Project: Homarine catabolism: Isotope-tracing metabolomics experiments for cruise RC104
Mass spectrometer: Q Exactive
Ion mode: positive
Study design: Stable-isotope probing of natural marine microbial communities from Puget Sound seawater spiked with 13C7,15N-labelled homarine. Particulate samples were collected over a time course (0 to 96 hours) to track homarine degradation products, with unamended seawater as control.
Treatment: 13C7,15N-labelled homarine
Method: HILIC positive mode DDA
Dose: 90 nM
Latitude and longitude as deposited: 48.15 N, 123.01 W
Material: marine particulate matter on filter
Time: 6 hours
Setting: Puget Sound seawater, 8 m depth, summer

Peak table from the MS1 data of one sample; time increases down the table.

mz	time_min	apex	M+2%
141.031	8.25	1.9e4	-
109.101	8.25	7.0e3	-
189.160	8.30	2.1e4	-
153.051	8.30	1.0e4	-
157.170	8.30	6.7e3	-
148.097	8.32	4.1e4	-
218.139	8.32	1.1e4	-
313.175	8.32	8.6e3	-
195.123	8.32	8.6e3	-
118.123	8.34	9.6e3	-
161.100	8.34	8.3e3	-
276.155	8.37	1.9e4	-
123.055	8.37	1.1e4	-
174.124	8.41	9.5e3	-
162.907	8.41	6.3e3	-
146.154	8.41	6.2e3	-
139.052	8.44	1.0e4	-
173.128	8.44	8.2e3	-
206.102	8.44	6.6e3	-
199.105	8.46	1.6e4	-
356.191	8.48	2.0e4	-
231.929	8.48	1.0e4	-
290.034	8.48	7.3e3	-
185.092	8.50	4.9e4	-
188.071	8.50	1.3e4	-
139.988	8.50	8.2e3	-
224.164	8.50	7.8e3	-
196.108	8.50	6.4e3	-
271.996	8.50	6.2e3	-
84.058	8.53	2.3e4	-
218.895	8.53	1.1e4	-
151.012	8.53	9.3e3	-
232.963	8.53	8.0e3	-
176.128	8.53	7.8e3	-
110.060	8.53	7.1e3	-
248.940	8.53	6.5e3	-
103.956	8.53	6.4e3	-
301.139	8.55	1.7e4	-
205.097	8.55	1.4e4	-
400.887	8.55	7.3e3	-
174.112	8.58	3.0e4	-
202.921	8.58	2.7e4	-
196.083	8.60	4.3e4	-
234.918	8.60	1.6e4	-
184.920	8.60	9.4e3	-
218.065	8.60	9.1e3	-
266.074	8.60	8.1e3	-
247.906	8.60	7.8e3	-
159.092	8.60	7.5e3	-
215.102	8.60	7.5e3	-
187.126	8.60	6.7e3	-
146.925	8.60	6.6e3	-
312.229	8.60	6.4e3	-
184.889	8.60	6.2e3	-
159.157	8.63	3.6e4	-
244.093	8.63	3.2e4	-
295.148	8.63	1.7e4	-
213.094	8.63	1.2e4	-
261.946	8.63	1.1e4	-
159.030	8.63	8.0e3	-
220.169	8.63	7.8e3	-
222.097	8.63	6.9e3	-
186.076	8.63	6.8e3	-
207.059	8.65	1.7e4	-
206.025	8.65	1.5e4	-
292.908	8.65	1.3e4	-
268.893	8.65	1.2e4	-
340.028	8.65	1.1e4	-
188.027	8.65	9.8e3	-
373.233	8.65	8.0e3	-
168.025	8.65	6.6e3	-
304.248	8.65	6.3e3	-
112.051	8.67	5.5e4	-
162.929	8.67	2.7e4	-
181.031	8.67	1.9e4	-
204.087	8.67	1.2e4	-
112.062	8.67	9.7e3	-
122.970	8.67	9.4e3	-
267.155	8.67	7.4e3	-
126.103	8.67	6.5e3	-
168.946	8.69	2.4e4	-
144.078	8.69	2.1e4	-
231.145	8.69	1.4e4	-
161.999	8.69	1.2e4	-
185.077	8.69	1.1e4	-
223.036	8.69	9.6e3	-
166.071	8.69	8.7e3	-
221.023	8.69	8.0e3	-
244.934	8.69	7.6e3	-
136.946	8.69	7.2e3	-
163.033	8.72	2.3e4	-
226.936	8.72	2.0e4	-
215.089	8.72	1.9e4	-
318.112	8.72	1.8e4	-
274.057	8.72	1.8e4	-
166.975	8.72	9.9e3	-
160.901	8.72	9.8e3	-
313.000	8.72	9.6e3	-
170.117	8.72	9.3e3	-
164.981	8.72	7.9e3	-
160.023	8.72	6.5e3	-
271.996	8.72	6.4e3	-
217.158	8.72	6.3e3	-
158.165	8.74	4.8e4	-
156.991	8.74	4.5e4	-
180.118	8.74	4.4e4	-
128.071	8.74	4.4e4	-
179.115	8.74	1.5e4	-
136.950	8.74	1.1e4	-
187.108	8.74	1.1e4	-
117.114	8.74	9.3e3	-
135.102	8.74	9.1e3	-
239.142	8.74	8.0e3	-
82.066	8.74	7.9e3	-
154.059	8.74	7.2e3	-
328.160	8.74	6.3e3	-
137.984	8.76	4.2e4	-
179.121	8.76	3.7e4	-
203.955	8.76	2.6e4	-
275.091	8.76	1.9e4	-
471.354	8.76	1.1e4	-
245.095	8.76	9.3e3	-
220.919	8.76	8.0e3	-
88.040	8.76	7.0e3	-
120.972	8.79	5.9e4	-
190.012	8.79	4.8e4	-
140.053	8.79	4.2e4	-
176.092	8.79	2.7e4	-
197.008	8.79	2.5e4	-
202.918	8.79	1.6e4	-
221.084	8.79	1.5e4	-
196.020	8.79	1.5e4	-
114.055	8.79	1.1e4	-
188.941	8.79	1.1e4	-
206.139	8.79	9.1e3	-
272.142	8.79	9.0e3	-
188.092	8.79	8.9e3	-
113.071	8.79	8.2e3	-
239.964	8.79	7.8e3	-
165.030	8.79	6.9e3	-
210.058	8.79	6.4e3	-
224.070	8.79	6.2e3	-
132.066	8.79	6.1e3	-
95.050	8.81	2.7e4	-
182.078	8.81	1.8e4	-
210.110	8.81	1.7e4	-
195.974	8.81	1.6e4	-
168.065	8.81	1.5e4	-
148.039	8.81	1.1e4	-
195.123	8.81	9.1e3	-
117.066	8.81	8.8e3	-
177.108	8.81	7.8e3	-
236.160	8.81	7.7e3	-
140.997	8.81	6.4e3	-
191.111	8.83	2.0e4	-
96.958	8.83	1.4e4	-
240.156	8.83	1.0e4	-
334.089	8.83	8.1e3	-
258.156	8.83	7.2e3	-
265.138	8.85	6.1e4	-
139.073	8.85	5.1e4	-
135.030	8.85	3.9e4	-
190.051	8.85	1.4e4	-
201.196	8.85	1.2e4	-
248.859	8.85	1.1e4	-
250.857	8.85	9.4e3	-
428.275	8.85	7.3e3	-
225.146	8.85	6.7e3	-
255.120	8.85	6.4e3	-
371.326	8.85	6.2e3	-
105.074	8.87	5.3e4	-
110.035	8.87	2.4e4	-
226.946	8.87	1.3e4	-
183.062	8.87	1.0e4	-
170.129	8.87	1.0e4	-
265.871	8.87	6.1e3	-
153.041	8.89	2.8e4	-
142.869	8.89	1.6e4	-
167.068	8.89	1.3e4	-
213.127	8.89	1.3e4	-
198.112	8.89	1.1e4	-
213.109	8.89	9.9e3	-
244.263	8.89	8.3e3	-
64.016	8.92	5.7e4	-
199.037	8.92	4.8e4	-
167.922	8.92	2.1e4	-
133.063	8.92	1.3e4	-
304.839	8.92	1.3e4	-
224.948	8.92	1.1e4	-
179.085	8.92	8.2e3	-
189.087	8.92	6.3e3	-
147.973	8.94	4.0e4	-
149.971	8.94	3.8e4	-
165.924	8.94	2.0e4	-
140.871	8.94	1.5e4	-
399.939	8.94	6.9e3	-
401.937	8.94	6.8e3	-
311.937	8.94	6.2e3	-
122.031	8.97	1.7e4	-
101.079	8.97	8.0e3	-
